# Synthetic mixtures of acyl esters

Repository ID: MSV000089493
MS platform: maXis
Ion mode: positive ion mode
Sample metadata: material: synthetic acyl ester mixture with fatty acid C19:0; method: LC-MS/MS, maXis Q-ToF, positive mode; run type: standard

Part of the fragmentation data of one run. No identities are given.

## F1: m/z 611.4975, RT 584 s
large: [343.258]
medium: [313.213, 344.263, 611.494]
small: [195.104, 209.080, 223.090, 237.106, 251.128, 267.120, 314.217, 345.261, 357.271, 609.370]

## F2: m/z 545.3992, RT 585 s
large: [545.402]
small: [543.425]

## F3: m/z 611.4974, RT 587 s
large: [343.259]
medium: [344.259, 611.500]
small: [195.099, 237.109, 295.149, 313.207, 345.267, 357.272, 361.189, 609.285, 609.360]

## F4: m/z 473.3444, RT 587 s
large: [473.344]
small: [473.239, 473.281]

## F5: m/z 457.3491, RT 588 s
large: [457.350]

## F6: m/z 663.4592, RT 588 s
large: [663.467]
small: [495.285, 496.270, 661.439, 661.541]

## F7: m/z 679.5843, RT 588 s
large: [679.584]
medium: [677.478]
small: [181.084, 343.257, 377.273, 611.486, 676.557, 677.357, 677.558]

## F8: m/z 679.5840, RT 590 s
large: [679.584]
medium: [677.480]
small: [191.068, 343.256, 676.563, 677.365, 677.565]

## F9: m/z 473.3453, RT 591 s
large: [473.344]
small: [247.094, 311.140, 471.321]

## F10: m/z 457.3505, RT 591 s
large: [457.350]
small: [181.084, 209.078, 237.103, 251.128, 253.101, 253.142, 455.228]

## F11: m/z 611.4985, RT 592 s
large: [181.081, 343.259, 344.263, 347.295, 609.362]
medium: [165.053, 177.087, 195.095, 209.083, 263.130, 323.146, 325.167, 365.161, 611.494]

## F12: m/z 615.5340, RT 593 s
large: [615.532]
medium: [329.154, 347.292]
small: [153.054, 183.062, 195.100, 253.105, 279.167, 297.129, 311.149, 348.293, 613.485]

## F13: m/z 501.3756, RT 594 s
large: [501.376]
small: [193.081, 195.097, 209.072, 237.104, 255.123, 263.161, 445.317, 499.311]

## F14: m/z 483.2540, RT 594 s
large: [163.069, 179.069, 181.082, 197.077, 223.093, 237.107, 251.089, 253.106, 267.121, 293.136, 481.280]

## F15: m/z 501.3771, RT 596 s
large: [501.375]
small: [164.078, 181.087, 197.081, 238.113, 499.357]

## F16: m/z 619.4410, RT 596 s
large: [619.438]
small: [153.050, 195.095, 247.132, 311.139, 329.148, 349.198, 477.981, 540.013, 558.027, 616.543, 617.352, 617.428]

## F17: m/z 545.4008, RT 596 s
large: [545.402]
small: [181.084, 223.094, 253.102, 487.415, 543.397]

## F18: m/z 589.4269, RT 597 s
large: [589.428]
small: [195.101, 197.077, 209.077, 255.117, 295.151, 587.393]

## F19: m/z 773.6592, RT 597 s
large: [773.663]
medium: [181.086, 197.078, 237.109]
small: [195.097, 489.388]

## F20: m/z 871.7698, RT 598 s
large: [871.770]
medium: [547.474, 629.552]

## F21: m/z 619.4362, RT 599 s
large: [619.437]
small: [164.079, 253.108, 393.962, 477.986, 616.563, 617.373, 617.432]

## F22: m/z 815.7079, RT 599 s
large: [815.707]
medium: [547.471, 561.482, 813.702]
small: [562.490]

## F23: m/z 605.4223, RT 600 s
large: [605.423]
medium: [602.551, 603.400, 603.552]
small: [304.261, 363.169, 603.486]

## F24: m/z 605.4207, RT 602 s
large: [605.421]
medium: [602.541]
small: [602.499, 603.411, 603.558]

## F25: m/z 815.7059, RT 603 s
large: [815.708]
medium: [561.490]
small: [195.096, 547.466, 562.490, 813.691]

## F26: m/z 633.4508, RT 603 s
large: [633.455]
medium: [329.160]
small: [195.101, 235.130]

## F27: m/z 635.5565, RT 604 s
large: [635.557]
medium: [633.453]
small: [205.079, 209.077, 223.092, 235.127, 305.133, 307.151, 327.225, 329.155, 357.277, 379.172, 633.329]

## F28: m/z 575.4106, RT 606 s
large: [575.408]
small: [195.092, 309.173, 573.387, 573.485]

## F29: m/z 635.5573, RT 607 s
large: [633.450, 635.559]
small: [221.116, 235.125, 333.172]

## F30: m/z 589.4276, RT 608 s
large: [589.428]
small: [181.085, 245.225, 587.388, 587.462]
